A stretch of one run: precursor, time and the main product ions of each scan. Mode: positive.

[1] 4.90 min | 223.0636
	mz=98.9325 height=838
	mz=142.1145 height=1000
	mz=143.9500 height=814
	mz=167.9705 height=940

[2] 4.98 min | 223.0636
	mz=51.7648 height=361
	mz=64.9185 height=319
	mz=88.8468 height=337
	mz=94.8096 height=355
	mz=109.4002 height=361
	mz=110.4278 height=369
	mz=120.7633 height=337
	mz=173.5200 height=1000
	mz=173.5273 height=411
	mz=209.0134 height=506
	mz=214.4204 height=332

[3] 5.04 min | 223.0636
	mz=50.3500 height=98
	mz=54.7502 height=106
	mz=60.6241 height=117
	mz=62.1094 height=98
	mz=74.3836 height=104
	mz=76.3993 height=112
	mz=80.2403 height=106
	mz=92.5355 height=117
	mz=95.5949 height=106
	mz=158.2586 height=107
	mz=160.7966 height=102
	mz=173.5244 height=1000
	mz=173.8066 height=108
	mz=205.2539 height=112

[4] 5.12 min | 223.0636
	mz=59.3582 height=101
	mz=65.6984 height=103
	mz=127.2942 height=116
	mz=128.4195 height=103
	mz=142.5595 height=119
	mz=152.7699 height=116
	mz=173.5166 height=220
	mz=173.5257 height=1000
	mz=187.3202 height=112
	mz=208.0863 height=129

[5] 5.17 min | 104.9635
	mz=81.0009 height=156
	mz=91.0582 height=1000
	mz=93.0373 height=120
	mz=95.0167 height=196
	mz=95.0499 height=67
	mz=96.9954 height=208

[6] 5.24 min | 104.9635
	mz=81.0009 height=172
	mz=91.0582 height=1000
	mz=93.0374 height=128
	mz=95.0162 height=219
	mz=95.0499 height=69
	mz=96.9954 height=221

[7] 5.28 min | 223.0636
	mz=57.2583 height=78
	mz=59.3563 height=77
	mz=66.0597 height=98
	mz=70.4339 height=74
	mz=71.0666 height=78
	mz=80.1401 height=81
	mz=80.5516 height=98
	mz=85.2921 height=76
	mz=102.3875 height=84
	mz=140.7651 height=80
	mz=173.5221 height=1000
	mz=177.5053 height=85
	mz=209.0133 height=88
	mz=219.5166 height=77

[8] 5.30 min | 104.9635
	mz=81.0010 height=174
	mz=90.9484 height=49
	mz=91.0582 height=1000
	mz=93.0374 height=123
	mz=95.0161 height=220
	mz=96.9960 height=203

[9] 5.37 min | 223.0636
	mz=54.0192 height=787
	mz=56.8945 height=621
	mz=64.9157 height=747
	mz=97.8756 height=746
	mz=117.0734 height=1000
	mz=133.1345 height=689
	mz=180.2176 height=750
	mz=198.0508 height=679
	mz=200.0655 height=717

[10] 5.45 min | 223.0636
	mz=56.9677 height=70
	mz=84.6166 height=80
	mz=87.1344 height=86
	mz=89.5824 height=88
	mz=91.8026 height=73
	mz=131.8195 height=91
	mz=173.5214 height=1000
	mz=204.0711 height=82

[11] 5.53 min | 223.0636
	mz=78.9916 height=779
	mz=127.0697 height=891
	mz=149.0240 height=870
	mz=178.1477 height=908
	mz=209.0126 height=1000

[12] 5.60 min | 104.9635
	mz=81.0009 height=54
	mz=90.9484 height=47
	mz=91.0582 height=1000
	mz=93.0375 height=153
	mz=95.0167 height=183
	mz=95.0498 height=48
	mz=96.9960 height=199

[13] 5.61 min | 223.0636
	mz=51.8086 height=72
	mz=66.7764 height=72
	mz=77.1227 height=91
	mz=93.2305 height=86
	mz=95.7001 height=79
	mz=100.3767 height=75
	mz=113.3076 height=84
	mz=115.2366 height=76
	mz=117.9416 height=86
	mz=150.5395 height=85
	mz=173.5220 height=1000
	mz=180.4939 height=112

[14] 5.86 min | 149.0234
	mz=84.9600 height=1000
	mz=102.9712 height=579
	mz=120.9810 height=544
	mz=134.9968 height=75
	mz=138.9917 height=63

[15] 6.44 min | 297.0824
	mz=62.0601 height=236
	mz=140.1140 height=220
	mz=234.0046 height=288
	mz=267.0019 height=248
	mz=283.0324 height=1000
	mz=288.7518 height=223

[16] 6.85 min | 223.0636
	mz=60.5279 height=48
	mz=66.8424 height=50
	mz=80.4699 height=57
	mz=86.1136 height=61
	mz=89.1285 height=55
	mz=96.3400 height=63
	mz=100.2097 height=53
	mz=105.5369 height=52
	mz=143.9429 height=55
	mz=144.6716 height=60
	mz=166.3537 height=54
	mz=173.5226 height=1000
	mz=206.7423 height=59
	mz=208.7263 height=55

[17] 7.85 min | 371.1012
	mz=91.0581 height=394
	mz=285.0118 height=1000
	mz=305.1080 height=289
	mz=328.7594 height=279

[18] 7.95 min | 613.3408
	mz=59.9781 height=35
	mz=68.0998 height=40
	mz=275.7314 height=39
	mz=301.9614 height=41
	mz=328.9616 height=40
	mz=386.3449 height=40
	mz=386.3813 height=42
	mz=440.5305 height=43
	mz=613.3409 height=1000

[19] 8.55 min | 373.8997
	mz=67.3861 height=60
	mz=90.9772 height=120
	mz=95.3419 height=61
	mz=104.6018 height=64
	mz=134.9385 height=55
	mz=142.5759 height=58
	mz=145.1773 height=73
	mz=155.3013 height=68
	mz=173.5197 height=1000
	mz=173.5288 height=246
	mz=184.7383 height=60
	mz=309.6567 height=61

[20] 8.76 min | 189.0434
	mz=84.9599 height=1000
	mz=102.9709 height=103
	mz=120.1125 height=74
	mz=121.9739 height=71
	mz=147.0327 height=62

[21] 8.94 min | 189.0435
	mz=84.9600 height=1000
	mz=92.9505 height=61
	mz=107.9294 height=54
	mz=162.2092 height=78

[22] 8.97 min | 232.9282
	mz=84.9604 height=1000
	mz=117.0789 height=116
	mz=133.0745 height=119
	mz=179.8535 height=118
	mz=209.0451 height=111

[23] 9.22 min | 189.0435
	mz=50.9393 height=46
	mz=84.9605 height=1000
	mz=102.9708 height=60
	mz=180.0022 height=55
	mz=187.1941 height=66

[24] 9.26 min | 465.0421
	mz=90.1198 height=240
	mz=90.9810 height=231
	mz=116.0401 height=224
	mz=197.2022 height=243
	mz=267.0990 height=1000
	mz=297.8616 height=251
	mz=336.0484 height=249
	mz=351.0518 height=499
	mz=358.0633 height=263
	mz=369.0622 height=390
	mz=386.4691 height=281
	mz=445.7737 height=259

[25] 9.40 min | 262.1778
	mz=84.9600 height=1000
	mz=99.9574 height=109
	mz=102.9709 height=146
	mz=125.9894 height=96
	mz=170.8947 height=120
	mz=174.9016 height=593
	mz=192.9123 height=771
	mz=193.7910 height=106
	mz=195.9436 height=115
	mz=210.9224 height=128

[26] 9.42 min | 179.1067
	mz=51.0657 height=154
	mz=84.0815 height=122
	mz=84.9603 height=178
	mz=94.9648 height=134
	mz=102.9483 height=161
	mz=113.8775 height=154
	mz=118.9676 height=1000
	mz=119.9758 height=256
	mz=120.9658 height=167
	mz=132.9593 height=292

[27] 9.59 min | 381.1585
	mz=62.0679 height=115
	mz=63.0939 height=122
	mz=81.0686 height=121
	mz=97.0522 height=135
	mz=187.1060 height=127
	mz=202.8313 height=123
	mz=287.1109 height=125
	mz=289.2375 height=147
	mz=293.0708 height=154
	mz=294.9941 height=121
	mz=311.0825 height=219
	mz=323.1546 height=145
	mz=349.1356 height=713
	mz=367.1425 height=1000

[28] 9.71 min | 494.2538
	mz=80.0502 height=1000
	mz=119.0857 height=474
	mz=135.0816 height=106
	mz=437.1932 height=123

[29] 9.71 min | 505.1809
	mz=437.1938 height=1000
	mz=438.1961 height=108

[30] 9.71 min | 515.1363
	mz=71.0046 height=143
	mz=90.9773 height=292
	mz=119.0864 height=698
	mz=139.0375 height=148
	mz=142.8830 height=142
	mz=207.0107 height=1000
	mz=225.0222 height=497
	mz=246.9911 height=170
	mz=249.0229 height=561
	mz=251.0383 height=169
	mz=263.0379 height=162
	mz=281.1348 height=134
	mz=291.0334 height=195
	mz=309.0440 height=201

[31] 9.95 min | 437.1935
	mz=52.9390 height=27
	mz=78.8726 height=25
	mz=90.9773 height=61
	mz=160.0397 height=28
	mz=198.0951 height=26
	mz=225.8947 height=28
	mz=263.7979 height=31
	mz=303.1226 height=178
	mz=313.2002 height=28
	mz=423.4550 height=35
	mz=437.1977 height=1000

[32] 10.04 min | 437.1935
	mz=59.9467 height=143
	mz=90.9773 height=273
	mz=139.8268 height=131
	mz=379.6845 height=152
	mz=437.1982 height=1000

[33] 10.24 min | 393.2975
	mz=90.9035 height=340
	mz=112.8913 height=308
	mz=199.9932 height=308
	mz=232.9289 height=1000
	mz=248.0828 height=406
	mz=289.7832 height=344
	mz=386.4579 height=297

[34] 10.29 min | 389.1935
	mz=53.9448 height=306
	mz=71.9173 height=262
	mz=90.9773 height=1000
	mz=184.8902 height=582
	mz=289.7568 height=339
	mz=293.7900 height=289
	mz=321.7854 height=278
	mz=357.0024 height=380
	mz=386.4207 height=304

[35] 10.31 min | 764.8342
	mz=90.9774 height=190
	mz=220.9348 height=383
	mz=226.9521 height=44
	mz=288.9219 height=1000
	mz=386.3391 height=53
	mz=386.3657 height=49
	mz=536.6110 height=47
	mz=575.6562 height=45

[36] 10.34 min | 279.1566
	mz=80.9486 height=87
	mz=84.9600 height=223
	mz=149.0235 height=1000
	mz=158.9280 height=173
	mz=176.9396 height=131
	mz=201.0469 height=144
	mz=204.9348 height=106
	mz=219.0572 height=491
	mz=232.9294 height=86

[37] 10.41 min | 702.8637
	mz=90.9774 height=423
	mz=145.8166 height=46
	mz=158.9642 height=727
	mz=172.9680 height=46
	mz=226.9516 height=1000
	mz=258.8490 height=46
	mz=282.9065 height=49
	mz=283.2767 height=56
	mz=288.9239 height=75
	mz=342.1013 height=42
	mz=350.8948 height=52
	mz=386.2510 height=51
	mz=496.1620 height=52

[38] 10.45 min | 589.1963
	mz=90.9774 height=148
	mz=220.9360 height=52
	mz=226.7958 height=33
	mz=242.2244 height=32
	mz=258.2634 height=30
	mz=270.1023 height=32
	mz=286.1110 height=30
	mz=288.9257 height=36
	mz=330.2915 height=35
	mz=362.7352 height=30
	mz=589.1972 height=1000

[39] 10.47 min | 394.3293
	mz=54.0311 height=616
	mz=85.8656 height=747
	mz=90.9774 height=839
	mz=109.9922 height=754
	mz=134.0972 height=1000
	mz=152.1378 height=717
	mz=326.9904 height=714

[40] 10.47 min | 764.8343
	mz=90.9774 height=156
	mz=220.9350 height=364
	mz=288.9221 height=1000

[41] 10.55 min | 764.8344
	mz=90.9774 height=177
	mz=220.9347 height=382
	mz=226.9532 height=46
	mz=288.9223 height=1000
	mz=386.0669 height=41

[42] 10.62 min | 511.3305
	mz=90.9771 height=85
	mz=167.0016 height=45
	mz=185.0123 height=335
	mz=203.0228 height=1000
	mz=217.0387 height=81
	mz=221.0334 height=274
	mz=325.1689 height=238
	mz=343.1794 height=817
	mz=344.1838 height=45
	mz=357.1952 height=60
	mz=361.1896 height=63

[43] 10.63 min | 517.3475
	mz=90.9775 height=179
	mz=158.9652 height=45
	mz=309.2061 height=140
	mz=449.3607 height=1000
	mz=450.3666 height=121

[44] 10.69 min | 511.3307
	mz=90.9769 height=87
	mz=185.0122 height=349
	mz=203.0228 height=1000
	mz=217.0385 height=73
	mz=220.9350 height=41
	mz=221.0333 height=310
	mz=325.1689 height=243
	mz=343.1793 height=850
	mz=344.1818 height=44
	mz=357.1945 height=51
	mz=361.1896 height=93

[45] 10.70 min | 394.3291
	mz=154.9143 height=829
	mz=215.9112 height=795
	mz=239.0032 height=1000
	mz=249.1300 height=872
	mz=304.0461 height=852
	mz=305.3369 height=858
	mz=386.2471 height=772

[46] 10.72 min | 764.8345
	mz=90.9774 height=248
	mz=138.8949 height=40
	mz=148.1315 height=42
	mz=158.9650 height=55
	mz=220.9346 height=347
	mz=288.9223 height=1000
	mz=335.7396 height=41
	mz=576.0439 height=44

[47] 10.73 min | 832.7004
	mz=90.9772 height=65
	mz=220.9365 height=126
	mz=288.9222 height=359
	mz=360.3240 height=1000
	mz=361.3310 height=91
	mz=406.3297 height=590
	mz=449.3633 height=41

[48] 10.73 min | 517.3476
	mz=53.0089 height=46
	mz=53.0161 height=55
	mz=61.8930 height=48
	mz=65.0183 height=43
	mz=90.9774 height=250
	mz=158.9646 height=85
	mz=232.9123 height=64
	mz=386.3034 height=56
	mz=386.3312 height=53
	mz=449.3610 height=1000
	mz=480.2412 height=54

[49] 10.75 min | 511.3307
	mz=90.9768 height=161
	mz=185.0121 height=373
	mz=203.0228 height=1000
	mz=217.0383 height=89
	mz=221.0333 height=311
	mz=325.1686 height=223
	mz=343.1794 height=933
	mz=357.1951 height=62
	mz=361.1902 height=63

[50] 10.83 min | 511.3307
	mz=90.9775 height=200
	mz=185.0126 height=319
	mz=203.0229 height=1000
	mz=217.0400 height=144
	mz=220.9360 height=63
	mz=221.0336 height=266
	mz=325.1694 height=263
	mz=327.2152 height=42
	mz=343.1792 height=794
	mz=344.1841 height=45
	mz=361.1923 height=47
	mz=433.7310 height=49
	mz=480.6856 height=53

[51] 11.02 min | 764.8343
	mz=90.9775 height=179
	mz=158.9651 height=98
	mz=220.9347 height=354
	mz=288.9224 height=1000

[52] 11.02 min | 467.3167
	mz=90.9773 height=1000
	mz=111.1241 height=497
	mz=113.8424 height=409
	mz=116.9146 height=398
	mz=203.1632 height=400
	mz=322.3564 height=447
	mz=386.1318 height=483
	mz=386.1615 height=596
	mz=386.1970 height=417
	mz=392.2167 height=419
	mz=400.3586 height=464

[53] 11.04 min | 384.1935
	mz=87.8801 height=481
	mz=95.0861 height=435
	mz=97.1018 height=1000
	mz=135.1176 height=649
	mz=135.9609 height=535
	mz=181.9310 height=449
	mz=182.2292 height=458
	mz=203.1406 height=508
	mz=248.0542 height=499
	mz=299.9803 height=504
	mz=309.1525 height=499

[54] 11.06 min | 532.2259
	mz=61.8877 height=48
	mz=83.0862 height=54
	mz=90.9771 height=57
	mz=146.1052 height=58
	mz=232.7629 height=56
	mz=279.9803 height=51
	mz=282.9061 height=53
	mz=319.3032 height=77
	mz=358.3084 height=1000
	mz=360.3263 height=87
	mz=376.3207 height=100
	mz=478.9945 height=55

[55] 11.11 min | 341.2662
	mz=80.9485 height=71
	mz=88.0763 height=104
	mz=90.9774 height=350
	mz=341.2666 height=1000

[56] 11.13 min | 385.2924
	mz=58.0501 height=12
	mz=66.0165 height=9
	mz=76.0992 height=11
	mz=81.8771 height=11
	mz=97.1019 height=12
	mz=185.0133 height=12
	mz=199.0293 height=16
	mz=217.0384 height=156
	mz=235.0502 height=17
	mz=315.1483 height=10
	mz=385.2926 height=1000

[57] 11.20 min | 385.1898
	mz=185.0136 height=154
	mz=199.0295 height=161
	mz=217.0385 height=1000
	mz=235.0490 height=232

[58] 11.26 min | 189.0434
	mz=84.9600 height=1000
	mz=92.9502 height=99
	mz=102.9709 height=46

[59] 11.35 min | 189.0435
	mz=74.0121 height=41
	mz=84.9600 height=1000
	mz=91.0522 height=45
	mz=92.9503 height=85
	mz=102.9708 height=47

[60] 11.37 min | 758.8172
	mz=90.9745 height=98
	mz=90.9774 height=436
	mz=205.8548 height=86
	mz=220.9361 height=489
	mz=226.9520 height=89
	mz=282.9066 height=124
	mz=288.9221 height=730
	mz=341.6900 height=92
	mz=350.8924 height=1000
	mz=386.1221 height=97
	mz=396.7509 height=95
	mz=418.8833 height=156
	mz=508.2943 height=85
	mz=550.1456 height=85

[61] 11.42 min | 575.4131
	mz=63.9344 height=33
	mz=90.9773 height=30
	mz=105.0433 height=8
	mz=111.0479 height=8
	mz=127.0466 height=8
	mz=197.0057 height=8
	mz=209.2628 height=9
	mz=329.7441 height=10
	mz=385.8269 height=11
	mz=388.2082 height=9
	mz=491.0544 height=9
	mz=575.4136 height=1000

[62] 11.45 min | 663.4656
	mz=60.0113 height=26
	mz=77.8735 height=25
	mz=90.9774 height=111
	mz=220.9364 height=53
	mz=322.3701 height=26
	mz=386.0306 height=31
	mz=386.0883 height=33
	mz=495.2708 height=33
	mz=617.1168 height=31
	mz=663.4657 height=1000

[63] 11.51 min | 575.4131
	mz=63.0065 height=8
	mz=63.9343 height=41
	mz=68.0053 height=8
	mz=83.1005 height=9
	mz=90.9773 height=12
	mz=105.9408 height=8
	mz=126.1598 height=9
	mz=212.7803 height=8
	mz=353.7332 height=11
	mz=358.2243 height=10
	mz=386.2460 height=8
	mz=386.3056 height=10
	mz=536.7573 height=9
	mz=575.4134 height=1000

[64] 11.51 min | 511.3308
	mz=90.9774 height=224
	mz=162.9295 height=62
	mz=185.0136 height=275
	mz=202.0781 height=53
	mz=203.0226 height=1000
	mz=220.9361 height=80
	mz=221.0347 height=309
	mz=259.0869 height=105
	mz=325.1706 height=163
	mz=335.9695 height=51
	mz=343.1797 height=697
	mz=386.0450 height=51
	mz=392.9367 height=50
	mz=489.1333 height=48

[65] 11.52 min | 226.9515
	mz=90.9768 height=1000
	mz=173.5193 height=458
	mz=173.5287 height=152

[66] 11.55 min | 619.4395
	mz=70.9793 height=31
	mz=90.9773 height=61
	mz=220.9361 height=170
	mz=288.9240 height=62
	mz=391.7936 height=33
	mz=619.4401 height=1000

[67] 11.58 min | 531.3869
	mz=73.9831 height=27
	mz=96.8547 height=25
	mz=120.9446 height=22
	mz=182.8725 height=22
	mz=385.7852 height=30
	mz=531.3870 height=1000

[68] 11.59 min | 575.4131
	mz=52.9934 height=44
	mz=75.9773 height=44
	mz=90.9772 height=170
	mz=151.1817 height=47
	mz=196.0843 height=48
	mz=215.8895 height=44
	mz=217.8073 height=48
	mz=347.0024 height=46
	mz=386.0526 height=59
	mz=386.0840 height=67
	mz=391.8926 height=51
	mz=575.4128 height=1000

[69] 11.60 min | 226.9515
	mz=90.9774 height=1000
	mz=93.0761 height=41
	mz=154.0817 height=43

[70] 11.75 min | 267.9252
	mz=84.9603 height=1000
	mz=139.0253 height=531
	mz=161.0388 height=493
	mz=264.2845 height=478

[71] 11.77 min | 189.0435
	mz=83.9204 height=46
	mz=84.9605 height=1000
	mz=88.9548 height=44
	mz=92.9501 height=63
	mz=102.9710 height=50
	mz=113.9088 height=46
	mz=118.9687 height=50
	mz=139.1696 height=52

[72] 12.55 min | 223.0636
	mz=65.0220 height=868
	mz=105.0713 height=1000
	mz=118.8928 height=896
	mz=147.0732 height=941

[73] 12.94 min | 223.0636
	mz=57.9455 height=780
	mz=68.0887 height=1000
	mz=110.1186 height=711
	mz=138.0669 height=757
	mz=161.9342 height=814
	mz=169.0332 height=772
	mz=195.8538 height=725

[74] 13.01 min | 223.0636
	mz=77.0525 height=143
	mz=78.6546 height=157
	mz=104.5596 height=141
	mz=131.8087 height=147
	mz=145.0427 height=147
	mz=150.3392 height=141
	mz=173.5166 height=309
	mz=173.5259 height=1000
	mz=190.6641 height=173
	mz=202.1381 height=146
	mz=207.7032 height=156

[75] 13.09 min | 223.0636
	mz=71.9814 height=768
	mz=87.0886 height=724
	mz=88.9238 height=841
	mz=209.0132 height=1000

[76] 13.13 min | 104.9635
	mz=81.0007 height=108
	mz=90.9485 height=153
	mz=91.0582 height=1000
	mz=93.0371 height=49
	mz=95.0167 height=175
	mz=95.0498 height=68
	mz=96.9960 height=199

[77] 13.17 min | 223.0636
	mz=50.1528 height=96
	mz=70.1605 height=86
	mz=80.6604 height=91
	mz=88.4392 height=97
	mz=92.8462 height=93
	mz=106.3743 height=107
	mz=114.8419 height=100
	mz=142.4189 height=112
	mz=168.6069 height=89
	mz=173.5223 height=1000
	mz=173.5296 height=132
	mz=176.6100 height=94
	mz=209.0128 height=155

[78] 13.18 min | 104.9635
	mz=81.0009 height=109
	mz=90.9485 height=190
	mz=91.0582 height=1000
	mz=93.0374 height=72
	mz=95.0163 height=259
	mz=95.0499 height=99
	mz=96.9959 height=197

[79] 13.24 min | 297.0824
	mz=68.0927 height=134
	mz=91.0583 height=196
	mz=92.1287 height=140
	mz=203.8333 height=164
	mz=267.0010 height=321
	mz=283.0326 height=1000
	mz=284.0330 height=205

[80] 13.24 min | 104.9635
	mz=81.0010 height=181
	mz=90.9485 height=180
	mz=91.0582 height=1000
	mz=95.0162 height=246
	mz=95.0499 height=141
	mz=96.9955 height=260

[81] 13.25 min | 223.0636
	mz=55.6646 height=177
	mz=64.7857 height=195
	mz=95.6067 height=174
	mz=99.8022 height=191
	mz=107.5610 height=199
	mz=116.3334 height=191
	mz=135.7848 height=174
	mz=151.5377 height=187
	mz=155.8237 height=168
	mz=171.8866 height=200
	mz=173.5201 height=1000
	mz=173.5283 height=370
	mz=194.5376 height=188
	mz=216.5462 height=173

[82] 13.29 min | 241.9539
	mz=61.7706 height=56
	mz=66.1745 height=55
	mz=67.5216 height=48
	mz=71.3984 height=47
	mz=72.6380 height=58
	mz=78.8993 height=50
	mz=80.5278 height=58
	mz=150.3213 height=54
	mz=169.9330 height=1000
	mz=173.5182 height=256
	mz=173.5274 height=218
	mz=196.9212 height=56

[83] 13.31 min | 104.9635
	mz=81.0010 height=170
	mz=90.9485 height=191
	mz=91.0582 height=1000
	mz=93.0373 height=73
	mz=95.0162 height=262
	mz=95.0500 height=136
	mz=96.9960 height=156

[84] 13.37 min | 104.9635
	mz=81.0010 height=175
	mz=90.9486 height=161
	mz=91.0582 height=1000
	mz=93.0374 height=129
	mz=95.0167 height=253
	mz=95.0498 height=52
	mz=96.9961 height=258

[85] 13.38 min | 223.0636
	mz=75.0600 height=793
	mz=82.1039 height=719
	mz=112.0520 height=705
	mz=209.0135 height=1000

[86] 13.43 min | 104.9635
	mz=81.0009 height=177
	mz=90.9479 height=224
	mz=91.0576 height=1000
	mz=93.0372 height=65
	mz=95.0167 height=202
	mz=95.0499 height=52
	mz=96.9959 height=202

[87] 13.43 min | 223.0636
	mz=58.0674 height=877
	mz=73.0055 height=787
	mz=122.9451 height=911
	mz=149.0242 height=1000
	mz=151.0311 height=861

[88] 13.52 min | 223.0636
	mz=74.9383 height=600
	mz=160.8403 height=571
	mz=204.2197 height=578
	mz=209.0126 height=1000
	mz=219.1274 height=743

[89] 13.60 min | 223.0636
	mz=51.9208 height=360
	mz=51.9311 height=328
	mz=110.9877 height=416
	mz=131.9876 height=420
	mz=149.0244 height=395
	mz=163.1845 height=373
	mz=200.2434 height=417
	mz=209.0134 height=1000

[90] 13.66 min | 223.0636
	mz=58.9626 height=504
	mz=88.1209 height=435
	mz=124.0024 height=517
	mz=184.2178 height=457
	mz=209.0127 height=1000

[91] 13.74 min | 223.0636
	mz=66.5833 height=191
	mz=67.9856 height=188
	mz=73.1181 height=181
	mz=73.2495 height=177
	mz=75.8116 height=198
	mz=79.9472 height=199
	mz=103.7015 height=234
	mz=126.7705 height=202
	mz=133.6073 height=202
	mz=173.5199 height=1000
	mz=218.0438 height=198

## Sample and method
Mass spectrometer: Thermo Fusion
Material: metabolite standards
Run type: standard
Title: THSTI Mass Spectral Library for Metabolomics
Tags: metabolomics, standards
